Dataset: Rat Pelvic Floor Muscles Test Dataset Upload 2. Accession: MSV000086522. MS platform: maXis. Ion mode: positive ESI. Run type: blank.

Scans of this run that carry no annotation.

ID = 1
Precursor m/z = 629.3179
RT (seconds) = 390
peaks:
195.088	1.000,
123.043	0.222,
137.057	0.213,
181.084	0.163,
196.090	0.159,
209.078	0.140,
237.109	0.136,
197.079	0.136,
311.147	0.120,
255.123	0.113,
269.136	0.111,
211.094	0.110,
138.066	0.107,
223.094	0.103,
329.159	0.100,
369.187	0.083,
253.103	0.081,
295.120	0.079

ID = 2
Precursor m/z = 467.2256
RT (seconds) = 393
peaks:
195.087	1.000,
196.089	0.184,
223.095	0.161,
123.042	0.132,
209.077	0.128,
193.082	0.126,
237.108	0.107,
181.081	0.092,
163.071	0.088,
235.138	0.078,
123.085	0.076,
295.148	0.071,
138.065	0.069,
267.125	0.066,
205.083	0.061,
221.078	0.058,
263.124	0.058,
233.073	0.056

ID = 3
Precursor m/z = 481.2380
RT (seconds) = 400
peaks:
195.087	1.000,
193.083	0.112,
123.079	0.106,
237.110	0.092,
138.066	0.090,
181.083	0.081,
196.087	0.081,
177.091	0.076,
121.062	0.066,
479.255	0.066,
97.065	0.066,
251.122	0.064,
293.132	0.063,
123.042	0.062,
197.078	0.061,
291.121	0.058,
164.080	0.055,
109.103	0.053

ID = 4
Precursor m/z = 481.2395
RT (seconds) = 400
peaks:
195.087	1.000,
196.090	0.182,
123.040	0.163,
209.076	0.116,
251.126	0.106,
121.062	0.081,
237.106	0.080,
181.081	0.072,
291.159	0.066,
233.111	0.065,
193.079	0.060,
124.039	0.059,
293.171	0.058,
123.082	0.056,
479.330	0.055,
253.138	0.054,
323.146	0.053,
207.092	0.052

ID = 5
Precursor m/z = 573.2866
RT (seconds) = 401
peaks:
195.087	1.000,
123.043	0.302,
137.095	0.142,
197.080	0.135,
179.103	0.131,
329.157	0.125,
253.104	0.124,
165.052	0.123,
295.147	0.119,
121.064	0.111,
237.109	0.111,
193.086	0.108,
251.121	0.105,
209.079	0.104,
113.059	0.103,
183.063	0.103,
313.161	0.103,
269.136	0.100

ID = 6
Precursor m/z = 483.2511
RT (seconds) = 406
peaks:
195.087	1.000,
123.042	0.140,
181.085	0.129,
193.082	0.116,
196.092	0.110,
123.081	0.093,
209.076	0.093,
251.121	0.093,
483.255	0.087,
125.018	0.086,
295.144	0.085,
279.123	0.082,
137.056	0.080,
253.105	0.080,
121.060	0.073,
163.073	0.070,
211.091	0.070,
138.065	0.069

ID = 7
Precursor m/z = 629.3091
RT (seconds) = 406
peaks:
195.087	1.000,
123.042	0.191,
181.082	0.168,
137.057	0.117,
255.118	0.104,
197.079	0.098,
329.153	0.097,
237.111	0.093,
211.092	0.092,
223.093	0.089,
253.106	0.087,
196.090	0.080,
309.164	0.080,
311.148	0.073,
239.088	0.072,
209.074	0.067,
341.159	0.065,
123.080	0.062

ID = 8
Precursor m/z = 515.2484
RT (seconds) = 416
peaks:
195.086	1.000,
123.041	0.303,
181.083	0.215,
183.061	0.177,
255.119	0.162,
267.120	0.133,
137.057	0.128,
237.107	0.127,
123.079	0.124,
253.139	0.107,
177.088	0.099,
283.114	0.095,
197.076	0.090,
209.077	0.089,
196.088	0.088,
253.108	0.086,
223.094	0.083,
313.164	0.083

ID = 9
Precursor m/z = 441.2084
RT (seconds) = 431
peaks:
195.088	1.000,
123.042	0.249,
196.089	0.167,
251.126	0.153,
209.079	0.119,
109.102	0.116,
181.085	0.113,
439.221	0.109,
223.095	0.107,
183.064	0.106,
139.074	0.095,
123.118	0.093,
123.081	0.091,
255.119	0.089,
311.145	0.084,
165.051	0.081,
237.112	0.080,
163.074	0.077

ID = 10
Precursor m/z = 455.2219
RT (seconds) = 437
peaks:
195.087	1.000,
123.041	0.190,
209.078	0.167,
453.208	0.136,
196.092	0.107,
207.099	0.103,
223.093	0.100,
237.112	0.100,
123.083	0.096,
265.105	0.095,
99.045	0.095,
267.121	0.086,
193.083	0.084,
97.065	0.078,
163.115	0.075,
137.056	0.073,
181.082	0.073,
297.130	0.070

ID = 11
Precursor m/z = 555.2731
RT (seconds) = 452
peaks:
195.087	1.000,
181.083	0.180,
196.091	0.133,
197.077	0.126,
123.042	0.105,
123.080	0.097,
193.081	0.090,
223.090	0.080,
137.058	0.079,
121.061	0.072,
235.130	0.064,
138.067	0.061,
309.130	0.060,
155.066	0.058,
295.151	0.055,
327.137	0.055,
293.140	0.049,
237.113	0.048

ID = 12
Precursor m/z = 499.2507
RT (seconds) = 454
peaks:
195.087	1.000,
181.083	0.170,
196.090	0.155,
137.058	0.153,
123.042	0.140,
197.077	0.129,
237.109	0.119,
223.096	0.116,
97.064	0.091,
209.078	0.085,
249.111	0.077,
177.088	0.074,
179.104	0.073,
123.081	0.070,
101.059	0.066,
139.075	0.066,
138.067	0.062,
121.102	0.061

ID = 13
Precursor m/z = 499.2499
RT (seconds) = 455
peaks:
195.088	1.000,
123.042	0.173,
181.082	0.169,
197.078	0.114,
196.090	0.105,
251.128	0.092,
123.081	0.076,
121.061	0.074,
137.057	0.074,
237.112	0.073,
138.066	0.069,
209.079	0.069,
177.090	0.065,
253.109	0.062,
223.095	0.055,
193.081	0.054,
309.170	0.053,
295.152	0.052

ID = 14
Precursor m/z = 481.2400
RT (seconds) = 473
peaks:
195.087	1.000,
123.079	0.177,
481.239	0.160,
137.060	0.150,
237.109	0.146,
123.043	0.136,
181.083	0.133,
196.090	0.125,
479.358	0.111,
239.090	0.106,
209.076	0.102,
193.081	0.095,
223.095	0.095,
295.150	0.091,
165.052	0.087,
221.114	0.084,
293.172	0.079,
121.062	0.075

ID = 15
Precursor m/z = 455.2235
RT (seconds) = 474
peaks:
195.088	1.000,
137.057	0.293,
123.040	0.270,
267.120	0.199,
121.061	0.198,
209.079	0.179,
181.081	0.150,
109.100	0.131,
197.081	0.130,
193.083	0.116,
237.105	0.101,
325.161	0.094,
255.121	0.092,
196.089	0.090,
253.105	0.089,
99.044	0.083,
177.089	0.080,
265.103	0.079

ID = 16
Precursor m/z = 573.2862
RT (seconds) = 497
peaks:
195.087	1.000,
181.083	0.492,
123.043	0.448,
197.078	0.325,
137.057	0.247,
255.119	0.220,
237.110	0.197,
329.153	0.181,
311.144	0.173,
165.054	0.170,
239.088	0.163,
123.080	0.157,
209.078	0.156,
211.091	0.156,
573.290	0.155,
267.120	0.151,
196.091	0.145,
313.162	0.138

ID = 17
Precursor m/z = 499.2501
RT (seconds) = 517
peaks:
195.088	1.000,
123.042	0.447,
181.082	0.396,
237.109	0.200,
255.120	0.182,
209.080	0.170,
197.078	0.169,
179.105	0.151,
163.073	0.146,
223.094	0.146,
196.091	0.136,
179.066	0.125,
121.063	0.123,
253.137	0.123,
137.058	0.120,
235.127	0.117,
97.066	0.110,
295.148	0.109

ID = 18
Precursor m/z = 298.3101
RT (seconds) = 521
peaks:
298.309	1.000,
102.092	0.110,
85.102	0.076,
60.045	0.061,
123.079	0.051,
177.125	0.051,
183.069	0.047,
296.292	0.046,
175.107	0.045,
121.100	0.042,
209.076	0.040,
109.103	0.038,
135.119	0.036,
144.138	0.035,
81.071	0.034,
125.059	0.033,
149.089	0.032

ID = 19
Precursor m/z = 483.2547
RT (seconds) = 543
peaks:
195.090	1.000,
123.041	0.653,
181.083	0.639,
237.108	0.476,
137.057	0.348,
235.129	0.229,
109.102	0.216,
481.243	0.198,
177.087	0.183,
221.079	0.181,
209.076	0.174,
483.257	0.171,
138.064	0.170,
255.121	0.170,
179.067	0.169,
163.072	0.167,
139.073	0.162,
183.063	0.161

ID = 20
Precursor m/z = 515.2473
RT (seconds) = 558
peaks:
195.091	1.000,
123.042	0.690,
137.057	0.586,
181.083	0.536,
197.078	0.347,
513.412	0.326,
183.063	0.322,
237.109	0.310,
255.120	0.276,
196.089	0.260,
251.125	0.221,
311.145	0.217,
121.062	0.204,
209.076	0.195,
179.068	0.182,
239.089	0.168,
271.114	0.155,
164.081	0.152

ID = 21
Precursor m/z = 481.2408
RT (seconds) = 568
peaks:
195.088	1.000,
123.041	0.510,
181.083	0.299,
237.110	0.292,
223.094	0.229,
137.057	0.218,
481.248	0.199,
221.114	0.194,
121.061	0.183,
267.122	0.182,
123.080	0.179,
235.130	0.179,
196.092	0.175,
255.121	0.145,
179.102	0.137,
251.126	0.136,
479.258	0.134,
137.096	0.134

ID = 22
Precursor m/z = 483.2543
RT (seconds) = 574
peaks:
195.087	1.000,
123.041	0.520,
181.083	0.412,
237.110	0.261,
209.080	0.243,
137.056	0.230,
255.119	0.215,
483.253	0.211,
223.093	0.204,
295.150	0.189,
138.065	0.172,
121.062	0.159,
179.068	0.156,
481.245	0.155,
193.084	0.151,
165.052	0.146,
235.129	0.145,
97.066	0.144

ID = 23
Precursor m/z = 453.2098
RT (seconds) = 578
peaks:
195.087	1.000,
209.078	0.504,
123.043	0.383,
181.085	0.304,
121.062	0.286,
221.115	0.277,
193.083	0.256,
265.105	0.210,
137.057	0.203,
223.094	0.170,
295.152	0.164,
251.126	0.158,
197.077	0.157,
451.229	0.155,
267.119	0.150,
179.103	0.138,
281.135	0.135,
163.075	0.130

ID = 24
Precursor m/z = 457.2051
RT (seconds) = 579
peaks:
123.042	1.000,
195.088	0.943,
137.058	0.802,
255.120	0.605,
121.062	0.458,
209.079	0.450,
269.135	0.412,
197.077	0.396,
183.063	0.383,
193.082	0.297,
253.140	0.286,
179.067	0.278,
123.081	0.260,
325.162	0.256,
181.085	0.245,
138.063	0.235,
207.098	0.221,
267.119	0.212

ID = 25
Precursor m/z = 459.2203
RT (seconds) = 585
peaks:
123.042	1.000,
137.057	0.668,
255.120	0.647,
183.063	0.506,
269.137	0.411,
195.093	0.279,
121.061	0.266,
179.103	0.255,
329.158	0.250,
181.083	0.224,
193.084	0.193,
165.050	0.190,
97.065	0.180,
179.067	0.180,
197.076	0.179,
295.151	0.162,
138.063	0.157,
253.105	0.146

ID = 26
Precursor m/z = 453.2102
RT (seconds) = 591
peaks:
195.089	1.000,
123.041	0.593,
209.076	0.494,
267.119	0.258,
137.058	0.244,
223.093	0.231,
181.084	0.216,
193.083	0.203,
121.063	0.192,
451.227	0.184,
237.110	0.175,
211.093	0.164,
179.107	0.156,
451.267	0.156,
179.069	0.135,
265.105	0.132,
325.159	0.126,
265.140	0.124

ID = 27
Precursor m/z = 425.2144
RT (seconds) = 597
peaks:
123.041	1.000,
181.083	0.661,
237.110	0.622,
223.092	0.427,
295.151	0.373,
195.090	0.367,
235.128	0.316,
423.236	0.287,
255.119	0.282,
183.061	0.267,
137.056	0.248,
423.199	0.248,
209.077	0.240,
193.081	0.234,
121.062	0.233,
267.120	0.230,
179.068	0.217,
177.090	0.190

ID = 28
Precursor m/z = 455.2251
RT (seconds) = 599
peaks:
195.088	1.000,
123.042	0.819,
209.079	0.562,
181.082	0.468,
193.083	0.355,
137.056	0.350,
267.118	0.311,
237.108	0.285,
179.066	0.260,
325.160	0.233,
255.120	0.225,
183.064	0.214,
121.064	0.199,
179.106	0.199,
197.078	0.195,
223.094	0.190,
455.220	0.187,
239.086	0.182

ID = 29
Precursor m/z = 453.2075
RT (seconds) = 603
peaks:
195.087	1.000,
123.042	0.423,
209.079	0.358,
193.083	0.304,
223.092	0.280,
181.085	0.200,
267.120	0.189,
179.104	0.169,
137.057	0.150,
237.108	0.119,
251.088	0.118,
235.130	0.116,
451.231	0.114,
221.113	0.106,
121.063	0.096,
179.067	0.095,
281.097	0.095,
197.078	0.092

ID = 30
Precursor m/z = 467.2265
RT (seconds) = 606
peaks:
195.088	1.000,
123.042	0.564,
223.093	0.424,
209.078	0.405,
193.083	0.301,
181.083	0.257,
237.109	0.234,
221.116	0.217,
121.061	0.204,
137.057	0.202,
277.140	0.201,
465.242	0.199,
179.066	0.181,
177.087	0.180,
335.182	0.178,
235.129	0.177,
465.280	0.173,
207.099	0.164

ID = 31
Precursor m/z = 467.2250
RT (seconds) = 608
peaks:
195.087	1.000,
123.042	0.449,
237.109	0.304,
209.078	0.280,
223.094	0.223,
193.082	0.213,
277.141	0.202,
177.089	0.178,
235.130	0.169,
163.072	0.162,
251.123	0.161,
179.104	0.152,
267.122	0.141,
465.240	0.135,
179.068	0.127,
191.067	0.120,
467.221	0.118,
121.101	0.116

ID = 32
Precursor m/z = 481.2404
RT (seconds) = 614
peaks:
195.087	1.000,
123.041	0.535,
181.084	0.366,
237.109	0.322,
209.078	0.238,
137.058	0.186,
223.094	0.186,
121.064	0.185,
295.150	0.172,
177.088	0.171,
253.105	0.141,
235.128	0.137,
249.109	0.132,
193.083	0.119,
179.067	0.115,
351.179	0.111,
251.090	0.109,
109.100	0.108

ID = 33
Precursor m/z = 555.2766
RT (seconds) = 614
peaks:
195.089	1.000,
123.041	0.347,
181.084	0.217,
137.057	0.213,
209.079	0.156,
237.108	0.143,
255.119	0.134,
295.152	0.122,
267.119	0.120,
253.103	0.117,
197.079	0.116,
196.090	0.107,
223.094	0.099,
251.127	0.085,
163.073	0.081,
295.118	0.081,
313.161	0.081,
179.067	0.080

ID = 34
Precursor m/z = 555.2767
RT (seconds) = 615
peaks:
195.088	1.000,
123.043	0.357,
181.084	0.310,
137.058	0.192,
209.079	0.182,
237.110	0.177,
197.078	0.156,
223.094	0.145,
295.148	0.123,
121.062	0.114,
235.130	0.112,
196.092	0.111,
193.083	0.110,
253.102	0.105,
177.088	0.103,
311.146	0.102,
253.141	0.100,
293.135	0.097

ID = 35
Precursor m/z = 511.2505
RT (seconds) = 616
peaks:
195.088	1.000,
123.043	0.209,
267.122	0.154,
196.091	0.142,
209.078	0.137,
181.083	0.119,
223.092	0.107,
137.058	0.107,
121.062	0.102,
253.105	0.097,
179.066	0.096,
197.079	0.096,
221.113	0.089,
251.124	0.086,
193.081	0.080,
191.069	0.079,
138.064	0.072,
251.086	0.070

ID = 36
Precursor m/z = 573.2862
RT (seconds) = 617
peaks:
195.089	1.000,
123.041	0.739,
181.082	0.420,
137.057	0.412,
329.157	0.370,
237.110	0.363,
197.079	0.318,
255.120	0.276,
313.161	0.255,
209.078	0.239,
196.090	0.233,
311.147	0.231,
221.115	0.220,
295.152	0.191,
571.472	0.189,
193.083	0.181,
211.094	0.176,
253.139	0.175

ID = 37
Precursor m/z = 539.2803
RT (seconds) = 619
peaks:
195.088	1.000,
123.042	0.417,
181.084	0.311,
235.129	0.163,
237.109	0.153,
209.080	0.152,
295.150	0.149,
193.084	0.135,
293.137	0.135,
223.096	0.131,
138.065	0.124,
537.264	0.119,
177.088	0.118,
251.125	0.116,
253.105	0.107,
295.118	0.104,
163.074	0.103,
121.062	0.103

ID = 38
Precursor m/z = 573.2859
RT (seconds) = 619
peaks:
195.089	1.000,
181.083	0.506,
123.042	0.459,
255.122	0.268,
295.152	0.239,
237.109	0.221,
183.061	0.219,
137.057	0.217,
269.134	0.209,
253.104	0.206,
329.156	0.204,
313.164	0.192,
197.078	0.190,
253.142	0.179,
196.089	0.174,
571.477	0.170,
179.066	0.161,
223.095	0.158

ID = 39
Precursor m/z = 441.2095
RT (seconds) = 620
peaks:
123.042	1.000,
195.089	0.565,
255.121	0.453,
181.082	0.439,
137.057	0.385,
209.078	0.312,
237.107	0.305,
237.148	0.277,
197.077	0.273,
179.067	0.264,
121.062	0.251,
295.150	0.249,
311.146	0.248,
251.124	0.240,
163.072	0.233,
165.051	0.233,
183.063	0.233,
193.083	0.231

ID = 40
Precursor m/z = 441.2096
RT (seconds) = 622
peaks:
123.042	1.000,
181.083	0.508,
255.119	0.439,
137.057	0.426,
237.109	0.406,
195.090	0.386,
209.077	0.309,
237.146	0.271,
439.229	0.270,
121.062	0.270,
193.083	0.264,
197.079	0.219,
251.126	0.216,
183.063	0.205,
123.080	0.198,
223.094	0.198,
253.103	0.193,
179.067	0.181

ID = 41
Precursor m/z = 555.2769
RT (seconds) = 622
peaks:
195.089	1.000,
123.042	0.368,
181.084	0.290,
255.120	0.148,
237.110	0.141,
137.057	0.138,
223.093	0.134,
193.081	0.126,
311.145	0.109,
179.069	0.106,
553.294	0.106,
253.104	0.105,
197.078	0.104,
297.131	0.103,
209.079	0.102,
221.115	0.094,
313.163	0.084,
267.122	0.083

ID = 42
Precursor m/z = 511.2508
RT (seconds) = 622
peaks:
195.087	1.000,
123.041	0.425,
181.083	0.218,
237.108	0.191,
209.078	0.181,
137.057	0.156,
267.119	0.155,
223.093	0.155,
196.087	0.122,
251.127	0.116,
193.083	0.112,
179.067	0.092,
179.104	0.092,
121.062	0.090,
197.079	0.082,
205.083	0.080,
509.241	0.079,
249.109	0.074

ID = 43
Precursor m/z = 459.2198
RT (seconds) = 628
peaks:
123.042	1.000,
255.121	0.982,
137.056	0.872,
269.137	0.834,
197.077	0.715,
183.062	0.636,
121.061	0.498,
195.094	0.489,
329.157	0.447,
181.082	0.324,
193.083	0.313,
253.104	0.310,
209.077	0.309,
267.119	0.276,
139.073	0.273,
179.068	0.260,
457.238	0.258,
138.064	0.258

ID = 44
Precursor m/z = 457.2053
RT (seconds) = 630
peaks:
123.042	1.000,
255.120	0.687,
137.058	0.666,
195.089	0.641,
197.080	0.517,
181.083	0.508,
183.063	0.497,
209.078	0.484,
269.135	0.445,
325.159	0.374,
193.082	0.354,
223.093	0.334,
237.111	0.332,
165.052	0.307,
121.063	0.293,
455.222	0.282,
179.103	0.253,
267.122	0.249

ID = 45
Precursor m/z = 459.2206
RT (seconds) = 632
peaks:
255.119	1.000,
123.041	0.968,
137.057	0.709,
269.135	0.604,
181.083	0.564,
183.062	0.508,
197.079	0.440,
165.051	0.312,
329.156	0.303,
121.063	0.261,
195.093	0.238,
325.164	0.238,
179.069	0.236,
209.077	0.219,
253.143	0.219,
267.119	0.215,
193.082	0.205,
179.105	0.203

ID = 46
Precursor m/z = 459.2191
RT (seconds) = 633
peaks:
123.042	1.000,
137.057	0.663,
255.119	0.570,
181.083	0.560,
269.138	0.556,
197.078	0.374,
183.063	0.350,
329.158	0.350,
179.065	0.296,
195.093	0.264,
121.063	0.226,
267.119	0.196,
237.110	0.186,
138.062	0.171,
165.052	0.149,
271.118	0.139,
270.137	0.139,
457.243	0.136

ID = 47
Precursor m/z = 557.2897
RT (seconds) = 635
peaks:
195.089	1.000,
123.041	0.654,
181.083	0.467,
237.109	0.277,
209.078	0.250,
255.119	0.245,
137.057	0.237,
251.126	0.228,
235.130	0.217,
197.079	0.210,
313.162	0.201,
295.150	0.190,
329.157	0.181,
555.279	0.177,
223.093	0.174,
267.119	0.172,
193.082	0.156,
121.064	0.154

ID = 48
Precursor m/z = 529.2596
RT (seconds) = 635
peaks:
123.042	1.000,
195.091	0.971,
181.083	0.556,
137.056	0.547,
209.077	0.455,
255.120	0.392,
267.120	0.349,
211.094	0.348,
193.082	0.347,
223.094	0.322,
237.110	0.318,
197.077	0.317,
253.104	0.245,
529.264	0.243,
329.161	0.234,
179.068	0.223,
179.105	0.211,
239.087	0.196

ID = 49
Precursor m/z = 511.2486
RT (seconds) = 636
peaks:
195.088	1.000,
123.042	0.518,
181.084	0.318,
193.082	0.271,
237.108	0.255,
209.077	0.238,
267.118	0.236,
251.126	0.185,
121.062	0.178,
223.094	0.174,
221.117	0.167,
137.058	0.160,
511.249	0.151,
249.111	0.136,
205.083	0.127,
255.123	0.126,
183.062	0.123,
509.251	0.120

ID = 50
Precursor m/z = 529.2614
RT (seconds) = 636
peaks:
123.042	1.000,
195.089	0.847,
181.084	0.520,
209.078	0.477,
137.056	0.396,
197.080	0.392,
267.119	0.309,
255.120	0.266,
193.083	0.262,
223.096	0.257,
253.104	0.252,
237.106	0.235,
179.068	0.232,
139.071	0.216,
211.096	0.184,
339.177	0.184,
283.116	0.182,
253.141	0.174

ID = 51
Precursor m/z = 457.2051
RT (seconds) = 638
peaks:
123.041	1.000,
195.088	0.628,
137.057	0.559,
255.120	0.422,
181.083	0.355,
209.078	0.348,
267.119	0.347,
183.063	0.342,
197.078	0.337,
121.063	0.313,
269.137	0.266,
329.157	0.257,
237.110	0.208,
165.053	0.206,
193.083	0.206,
179.103	0.193,
223.093	0.183,
138.065	0.181

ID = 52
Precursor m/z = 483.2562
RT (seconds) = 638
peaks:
123.042	1.000,
195.089	0.678,
209.078	0.602,
181.082	0.597,
137.057	0.550,
237.109	0.436,
121.063	0.345,
193.083	0.339,
197.078	0.330,
295.151	0.326,
223.095	0.315,
165.051	0.278,
481.241	0.272,
235.130	0.257,
239.089	0.249,
251.125	0.243,
221.111	0.235,
179.068	0.232

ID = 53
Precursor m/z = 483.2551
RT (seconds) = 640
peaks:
123.042	1.000,
195.092	0.784,
181.084	0.724,
237.109	0.688,
137.057	0.450,
209.078	0.432,
223.094	0.420,
481.243	0.299,
179.067	0.294,
295.151	0.283,
255.118	0.268,
193.083	0.254,
177.089	0.253,
251.124	0.246,
351.174	0.239,
293.175	0.226,
277.140	0.223,
483.252	0.211

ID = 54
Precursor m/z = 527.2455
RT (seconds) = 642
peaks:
123.041	1.000,
195.089	0.949,
181.084	0.749,
267.119	0.542,
137.057	0.529,
223.095	0.487,
237.110	0.443,
209.078	0.388,
193.081	0.351,
255.120	0.311,
207.100	0.282,
197.076	0.273,
295.152	0.267,
121.062	0.265,
177.086	0.255,
253.103	0.251,
179.103	0.250,
183.062	0.244

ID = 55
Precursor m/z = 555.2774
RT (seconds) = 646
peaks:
195.090	1.000,
123.041	0.926,
181.083	0.600,
237.110	0.517,
197.078	0.368,
137.058	0.366,
251.126	0.320,
313.163	0.308,
223.096	0.307,
255.119	0.291,
209.079	0.285,
193.084	0.275,
311.145	0.234,
165.052	0.227,
295.152	0.222,
553.285	0.221,
183.062	0.213,
267.122	0.189

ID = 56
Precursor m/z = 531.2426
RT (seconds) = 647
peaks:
123.042	1.000,
181.082	0.640,
137.057	0.600,
255.119	0.587,
529.459	0.457,
197.078	0.434,
209.079	0.426,
195.094	0.390,
267.119	0.372,
74.098	0.285,
211.091	0.278,
193.083	0.271,
121.063	0.257,
251.125	0.257,
253.103	0.252,
329.160	0.244,
341.156	0.242,
529.266	0.228

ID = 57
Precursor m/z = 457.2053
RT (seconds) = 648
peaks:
123.041	1.000,
137.057	0.677,
255.122	0.608,
183.062	0.518,
181.084	0.466,
197.078	0.413,
195.095	0.394,
209.079	0.382,
267.120	0.314,
269.135	0.312,
193.083	0.294,
179.068	0.287,
455.224	0.259,
329.157	0.223,
237.109	0.220,
121.063	0.219,
223.096	0.205,
138.064	0.180

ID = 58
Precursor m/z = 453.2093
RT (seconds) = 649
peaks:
123.041	1.000,
209.078	0.733,
267.121	0.420,
137.058	0.394,
181.083	0.392,
193.083	0.361,
195.088	0.348,
237.110	0.314,
223.095	0.303,
197.079	0.277,
121.062	0.271,
251.122	0.236,
207.101	0.234,
451.229	0.230,
179.067	0.217,
183.063	0.191,
451.272	0.187,
179.104	0.186

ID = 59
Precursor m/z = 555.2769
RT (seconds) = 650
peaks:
195.089	1.000,
123.041	0.861,
181.082	0.555,
237.110	0.491,
137.057	0.360,
255.120	0.322,
223.093	0.319,
193.082	0.285,
197.078	0.284,
253.141	0.273,
177.090	0.256,
209.079	0.241,
235.130	0.226,
179.067	0.219,
555.277	0.215,
253.105	0.209,
295.155	0.209,
251.124	0.208

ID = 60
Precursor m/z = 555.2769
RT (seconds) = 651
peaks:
195.090	1.000,
123.041	0.917,
181.083	0.760,
137.057	0.527,
237.110	0.471,
209.077	0.449,
223.092	0.402,
295.148	0.368,
255.119	0.347,
251.124	0.319,
121.062	0.306,
197.078	0.287,
193.083	0.273,
309.133	0.230,
221.116	0.228,
267.121	0.226,
179.067	0.221,
313.163	0.217
